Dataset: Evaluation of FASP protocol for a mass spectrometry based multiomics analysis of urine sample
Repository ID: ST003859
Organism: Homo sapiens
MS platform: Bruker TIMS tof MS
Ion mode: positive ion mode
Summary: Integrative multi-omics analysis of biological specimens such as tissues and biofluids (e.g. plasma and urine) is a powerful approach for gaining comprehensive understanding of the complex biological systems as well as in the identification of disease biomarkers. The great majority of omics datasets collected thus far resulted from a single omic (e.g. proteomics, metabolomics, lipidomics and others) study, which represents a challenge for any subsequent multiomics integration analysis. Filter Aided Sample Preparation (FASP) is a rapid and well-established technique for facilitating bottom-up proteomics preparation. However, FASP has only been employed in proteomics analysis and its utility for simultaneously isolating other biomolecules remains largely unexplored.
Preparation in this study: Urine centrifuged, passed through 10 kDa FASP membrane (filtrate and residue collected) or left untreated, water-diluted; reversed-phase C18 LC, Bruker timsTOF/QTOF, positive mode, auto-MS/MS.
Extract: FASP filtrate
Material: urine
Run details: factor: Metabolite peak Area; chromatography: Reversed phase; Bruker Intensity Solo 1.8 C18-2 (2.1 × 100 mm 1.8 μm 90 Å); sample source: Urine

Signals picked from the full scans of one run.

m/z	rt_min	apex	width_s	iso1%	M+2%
53.002	0.03	1.9e3	1	-	-
338.337	0.05	3.1e3	0	-	-
431.173	0.05	1.7e3	1	-	-
442.864	0.05	4.7e3	6	-	-
814.866	0.05	1.8e3	6	-	-
307.256	0.05	7.7e3	1	24	-
279.226	0.05	4.6e3	1	27	-
1079.917	0.05	2.7e3	1	-	-
365.298	0.05	9.7e3	1	28	-
709.126	0.05	7.4e3	1	29	-
601.185	0.05	7.2e3	1	20	-
777.113	0.05	5.9e3	1	28	-
359.215	0.05	5.4e3	3	29	-
875.956	0.05	5.3e3	1	-	-
463.297	0.05	4.7e3	2	-	-
349.303	0.05	4.5e3	1	30	-
845.099	0.05	4.4e3	1	-	-
913.086	0.05	4.1e3	1	39	-
909.949	0.05	4.1e3	1	59	-
406.947	0.05	3.8e3	3	-	-
453.155	0.05	3.6e3	1	25	-
277.137	0.05	3.4e3	2	-	-
571.426	0.05	3.3e3	1	36	-
321.272	0.05	3.0e3	1	24	-
981.073	0.05	2.9e3	1	32	-
585.441	0.05	2.8e3	1	43	-
1049.060	0.05	2.8e3	1	-	-
876.458	0.05	2.7e3	1	-	-
83.021	0.05	2.6e3	2	-	-
304.296	0.05	2.5e3	1	-	-
1011.930	0.05	2.5e3	2	-	-
277.210	0.05	2.3e3	1	-	-
305.241	0.05	2.0e3	1	-	-
394.324	0.05	2.0e3	2	-	-
257.148	0.05	1.9e3	1	-	-
573.154	0.05	9.7e3	1	29	-
669.171	0.05	8.6e3	1	23	-
307.111	0.05	8.1e3	2	21	-
553.452	0.05	8.0e3	1	-	-
737.158	0.05	5.5e3	1	19	-
135.001	0.05	5.5e3	2	-	-
474.934	0.05	5.0e3	3	-	-
299.158	0.05	4.8e3	1	20	-
441.292	0.05	4.7e3	1	29	-
841.963	0.05	4.7e3	1	-	-
505.167	0.05	4.5e3	1	-	-
807.969	0.05	4.4e3	1	-	-
943.942	0.05	4.0e3	1	-	-
306.891	0.05	3.9e3	6	-	-
425.151	0.05	3.7e3	2	30	-
389.261	0.05	3.6e3	1	32	-
855.979	0.05	3.5e3	1	-	-
805.144	0.05	3.4e3	1	34	-
977.936	0.05	3.3e3	1	-	-
533.198	0.05	3.3e3	1	37	-
250.175	0.05	3.0e3	1	-	-
889.972	0.05	2.8e3	1	-	-
542.920	0.05	2.8e3	3	-	-
392.308	0.05	2.8e3	1	-	-
873.131	0.05	2.7e3	1	35	-
275.122	0.05	2.7e3	2	-	-
319.184	0.05	2.7e3	1	-	-
425.131	0.05	2.5e3	1	-	-
374.298	0.05	2.4e3	1	-	-
345.236	0.05	2.4e3	1	-	-
787.991	0.05	2.3e3	1	-	-
957.959	0.05	2.3e3	1	-	-
739.983	0.05	2.2e3	1	-	-
277.101	0.05	2.2e3	2	-	-
376.313	0.05	2.0e3	1	-	-
842.465	0.05	1.8e3	1	-	-
978.438	0.05	1.7e3	1	-	-
399.173	0.05	1.7e3	1	-	-
353.262	0.05	4.9e3	2	27	-
923.965	0.05	3.1e3	1	-	-
497.390	0.05	2.8e3	1	39	-
361.230	0.05	2.7e3	1	27	-
1045.923	0.05	2.4e3	1	66	-
91.979	0.05	2.4e3	2	-	-
678.893	0.05	2.4e3	3	-	-
941.117	0.05	2.3e3	1	-	-
746.880	0.05	2.2e3	6	-	-
944.445	0.05	1.9e3	1	-	-
753.999	0.05	1.8e3	1	54	-
808.472	0.05	1.8e3	1	67	-
773.977	0.05	3.7e3	1	-	-
381.292	0.05	3.5e3	2	-	-
569.446	0.05	3.3e3	1	46	-
567.431	0.05	3.2e3	1	37	-
275.143	0.05	2.7e3	2	-	-
365.101	0.05	2.6e3	3	-	-
577.452	0.05	2.2e3	1	43	-
792.853	0.05	2.2e3	2	-	-
447.338	0.05	1.8e3	1	-	-
333.143	0.05	1.8e3	1	-	-
821.985	0.06	3.0e3	1	51	-
554.455	0.06	3.0e3	1	-	-
1113.909	0.06	2.1e3	1	-	-
610.907	0.06	2.9e3	3	-	-
159.965	0.06	2.3e3	2	-	-
991.951	0.06	1.7e3	1	-	-
941.309	0.06	7.3e3	4	-	-
1212.753	0.06	4.4e3	4	-	-
1179.261	0.06	2.9e3	3	94	-
378.895	0.06	2.2e3	2	-	-
1145.770	0.06	2.0e3	3	-	-
1043.289	0.06	5.5e3	3	-	-
507.323	0.06	2.6e3	2	-	-
488.866	0.06	1.8e3	4	-	-
929.475	0.06	5.6e3	3	-	-
227.374	0.06	5.3e3	2	-	-
1111.777	0.06	3.4e3	4	30	-
1043.121	0.06	3.0e3	3	-	-
1009.796	0.06	2.9e3	3	-	-
998.131	0.06	2.7e3	3	-	-
216.920	0.06	2.0e3	4	-	-
760.812	0.06	1.8e3	4	-	-
1144.767	0.06	7.8e3	4	-	-
771.342	0.06	7.7e3	3	146	-
668.861	0.06	6.3e3	4	-	-
975.302	0.06	6.2e3	4	-	-
997.797	0.06	3.3e3	3	-	-
867.806	0.06	2.2e3	4	-	-
805.335	0.06	9.1e3	4	-	-
907.315	0.06	8.7e3	3	-	-
997.462	0.06	5.7e3	3	14	-
242.922	0.06	5.6e3	3	-	-
1246.746	0.06	5.5e3	3	-	-
1077.282	0.06	4.5e3	4	-	-
975.134	0.06	3.2e3	3	-	-
952.472	0.06	3.0e3	3	-	-
901.799	0.06	1.8e3	3	60	-
737.349	0.07	6.4e3	3	46	-
860.839	0.07	2.2e3	3	-	-
833.813	0.07	2.1e3	4	-	-
1020.124	0.07	5.5e3	3	-	-
692.825	0.07	3.0e3	4	-	-
1280.740	0.07	2.3e3	3	29	-
323.106	0.07	1.8e3	2	-	-
420.880	0.07	3.0e3	3	-	-
352.893	0.07	2.5e3	4	-	-
669.362	0.07	1.8e3	4	51	-
1065.449	0.07	4.3e3	3	-	-
840.831	0.07	3.5e3	4	-	-
624.839	0.07	2.5e3	3	-	-
446.882	0.07	2.1e3	2	-	-
1213.254	0.07	2.1e3	3	24	-
1066.117	0.07	2.0e3	3	-	-
703.356	0.07	3.5e3	3	-	-
1020.458	0.07	2.9e3	3	-	-
826.846	0.07	2.2e3	5	-	-
840.330	0.07	1.7e3	2	-	-
1065.783	0.07	3.1e3	3	-	-
444.859	0.07	2.1e3	3	-	-
861.488	0.07	1.8e3	2	-	-
1133.770	0.07	2.4e3	3	-	-
952.137	0.08	5.4e3	3	-	-
884.151	0.08	3.0e3	3	-	-
1111.107	0.08	2.2e3	3	-	-
646.823	0.08	1.9e3	6	-	-
805.836	0.08	5.1e3	3	-	-
1201.422	0.08	2.0e3	2	-	-
1043.455	0.08	1.9e3	3	-	-
1088.779	0.08	1.7e3	4	-	-
1009.295	0.08	5.1e3	3	-	-
1088.111	0.08	3.8e3	3	-	-
1133.435	0.08	3.5e3	3	-	-
772.845	0.08	3.5e3	4	-	-
1145.268	0.08	3.4e3	3	-	-
447.266	0.08	1.8e3	4	-	-
403.240	0.08	2.2e3	5	-	-
1088.446	0.08	2.2e3	3	-	-
894.833	0.08	1.8e3	4	27	-
929.811	0.08	2.6e3	3	-	-
907.148	0.08	2.5e3	3	-	-
261.127	0.08	2.8e3	13	-	-
1111.275	0.09	4.0e3	4	-	-
928.826	0.09	1.8e3	4	-	-
1077.783	0.09	2.6e3	3	-	-
1020.792	0.09	1.8e3	3	-	-
975.468	0.09	1.7e3	3	-	-
1156.097	0.10	2.7e3	3	-	-
288.918	0.14	2.1e3	8	-	-
217.102	0.15	2.0e3	13	-	-
90.976	0.31	1.7e3	1	-	-
441.315	0.40	2.1e3	30	-	-
145.033	0.68	2.4e3	6	-	-
205.022	0.68	2.0e3	3	-	-
161.027	0.68	1.7e3	7	-	-
177.005	0.70	5.9e3	6	-	-
229.001	0.71	2.4e3	5	-	-
289.033	0.71	2.3e3	6	32	-
189.044	0.71	2.3e3	5	-	-
88.989	0.71	2.1e3	5	-	-
55.956	0.72	2.9e3	6	-	-
130.039	0.72	2.8e3	5	-	-
130.999	0.72	2.7e3	7	-	-
187.079	0.73	7.9e3	6	20	21
189.095	0.73	7.5e3	5	17	16
243.993	0.73	5.3e3	6	-	-
